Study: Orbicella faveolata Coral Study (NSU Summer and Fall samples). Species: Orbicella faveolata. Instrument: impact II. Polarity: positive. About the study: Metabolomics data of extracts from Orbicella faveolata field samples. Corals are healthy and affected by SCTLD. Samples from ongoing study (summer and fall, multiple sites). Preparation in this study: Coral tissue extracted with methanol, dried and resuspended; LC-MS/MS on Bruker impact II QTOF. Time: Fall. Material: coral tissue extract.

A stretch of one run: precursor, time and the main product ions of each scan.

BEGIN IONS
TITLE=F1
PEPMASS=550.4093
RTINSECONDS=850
86.097 23
184.073 189
236.149 999
550.408 629
END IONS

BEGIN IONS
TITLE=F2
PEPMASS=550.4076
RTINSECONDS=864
86.097 46
104.107 175
236.149 999
550.407 535
END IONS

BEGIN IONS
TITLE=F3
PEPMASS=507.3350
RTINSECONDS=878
86.096 112
104.107 999
124.999 114
184.073 368
END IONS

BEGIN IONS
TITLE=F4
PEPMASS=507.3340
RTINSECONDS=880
86.096 105
104.107 999
124.999 110
184.073 389
END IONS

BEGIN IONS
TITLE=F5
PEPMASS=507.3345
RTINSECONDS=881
86.096 102
104.107 999
125.000 103
184.073 370
END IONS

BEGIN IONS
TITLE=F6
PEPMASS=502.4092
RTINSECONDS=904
93.071 44
236.149 999
361.273 339
502.409 572
END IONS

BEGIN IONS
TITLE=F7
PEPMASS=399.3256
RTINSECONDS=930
81.069 45
136.061 999
352.356 125
END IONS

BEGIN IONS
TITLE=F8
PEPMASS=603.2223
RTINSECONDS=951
121.101 49
167.106 45
499.211 266
527.207 194
603.222 999
END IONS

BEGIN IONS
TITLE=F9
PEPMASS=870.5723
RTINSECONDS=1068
104.107 720
132.102 274
144.080 52
184.074 321
870.570 999
END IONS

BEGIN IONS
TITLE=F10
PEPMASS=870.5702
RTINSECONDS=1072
104.107 699
132.102 259
144.080 55
184.073 263
870.570 999
END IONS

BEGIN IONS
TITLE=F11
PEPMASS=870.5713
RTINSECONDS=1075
104.107 685
132.101 272
144.080 54
184.072 327
870.569 999
END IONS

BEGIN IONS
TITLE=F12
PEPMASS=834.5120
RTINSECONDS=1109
86.096 47
184.073 999
277.180 683
617.475 84
834.511 308
END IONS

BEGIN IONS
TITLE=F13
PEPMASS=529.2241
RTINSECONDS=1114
91.054 39
103.039 112
389.267 480
456.231 205
529.222 999
END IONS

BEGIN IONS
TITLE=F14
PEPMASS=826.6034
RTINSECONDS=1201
104.107 290
132.102 101
184.073 999
824.646 52
826.602 293
END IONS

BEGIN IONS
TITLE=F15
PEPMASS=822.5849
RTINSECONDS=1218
104.107 768
132.102 246
184.073 999
820.570 171
822.585 692
END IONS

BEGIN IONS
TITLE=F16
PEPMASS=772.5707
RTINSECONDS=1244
104.107 953
132.102 283
184.073 341
770.600 47
772.570 999
END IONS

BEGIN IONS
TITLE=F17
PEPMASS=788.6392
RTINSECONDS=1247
86.097 35
184.073 999
522.380 35
788.638 100
END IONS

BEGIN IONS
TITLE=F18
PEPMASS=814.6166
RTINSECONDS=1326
104.106 44
184.073 999
276.268 144
812.615 126
814.616 961
END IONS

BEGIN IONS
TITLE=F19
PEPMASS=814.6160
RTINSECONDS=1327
104.106 37
184.072 952
276.268 116
812.612 107
814.616 999
END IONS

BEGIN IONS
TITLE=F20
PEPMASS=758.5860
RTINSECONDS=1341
104.107 36
184.073 999
236.149 285
520.362 185
758.587 677
END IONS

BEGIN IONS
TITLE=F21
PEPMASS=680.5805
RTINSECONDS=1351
81.070 50
85.028 498
165.164 198
207.174 193
680.581 999
END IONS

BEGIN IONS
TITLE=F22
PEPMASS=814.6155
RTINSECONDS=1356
104.107 342
132.102 116
184.073 717
812.614 80
814.616 999
END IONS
